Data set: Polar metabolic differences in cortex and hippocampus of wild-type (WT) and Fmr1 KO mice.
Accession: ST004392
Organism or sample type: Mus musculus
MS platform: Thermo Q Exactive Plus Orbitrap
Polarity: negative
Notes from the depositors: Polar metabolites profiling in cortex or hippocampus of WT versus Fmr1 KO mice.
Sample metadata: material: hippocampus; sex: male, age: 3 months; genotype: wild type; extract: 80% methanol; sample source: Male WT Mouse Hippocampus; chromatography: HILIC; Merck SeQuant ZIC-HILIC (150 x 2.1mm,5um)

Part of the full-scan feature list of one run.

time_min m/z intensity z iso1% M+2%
12.65 174.040 7.4e5 1 8 -
12.68 78.958 6.0e5 - - -
12.70 106.040 9.5e5 - - -
12.73 89.023 3.5e6 - - -
12.75 96.968 7.4e5 - - -
12.78 76.969 7.3e5 - - -
12.78 128.034 4.8e5 - - -
12.90 89.023 3.2e6 - - -
12.97 106.040 1.0e6 - - -
13.02 131.081 9.8e5 - - -
13.04 78.958 5.3e5 - - -
13.07 106.040 1.4e6 1 6 1
13.07 107.035 5.8e5 - - -
13.09 89.023 2.9e6 - - -
13.16 131.081 1.5e6 1 6 -
13.19 173.103 4.5e6 1 7 -
13.19 94.979 2.1e6 - - -
13.19 96.968 6.1e5 - - -
13.21 76.969 7.7e5 - - -
13.24 106.040 9.6e5 - - -
13.28 172.957 1.0e6 - - -
13.38 106.040 8.5e5 - - -
13.38 78.958 5.0e5 - - -
13.53 106.040 9.3e5 - - -
13.55 78.958 4.8e5 - - -
13.60 106.040 7.6e5 - - -
13.74 106.040 1.2e6 - - -
13.79 102.055 7.2e5 - - -
13.87 106.040 1.1e6 - - -
13.96 107.035 5.3e5 - - -
14.06 112.936 8.3e5 - - -
14.21 106.040 1.2e6 - - -
14.43 89.023 2.8e6 - - -
14.43 106.040 1.3e6 - - -
14.57 106.040 9.1e5 - - -
14.62 89.023 2.8e6 - - -
14.79 106.040 1.1e6 1 7 3
14.79 76.969 7.6e5 - - -
14.82 89.023 3.2e6 - - -
14.82 102.055 8.2e5 1 5 -
15.04 93.033 1.2e6 - - -
15.08 106.040 1.7e6 - - -
15.23 102.055 6.8e5 - - -
15.33 106.040 1.1e6 - - -
15.35 76.969 6.9e5 - - -
15.52 106.040 1.1e6 - - -
15.62 116.927 2.2e6 - - -
15.79 106.040 8.9e5 - - -
15.86 89.023 2.4e6 - - -
15.94 106.040 8.6e5 - - -
16.08 89.023 1.8e6 - - -
16.13 106.040 7.6e5 - - -
16.20 106.040 6.9e5 - - -
16.38 89.023 1.9e6 - - -
16.38 106.040 1.5e6 - - -
16.38 107.035 6.5e5 - - -
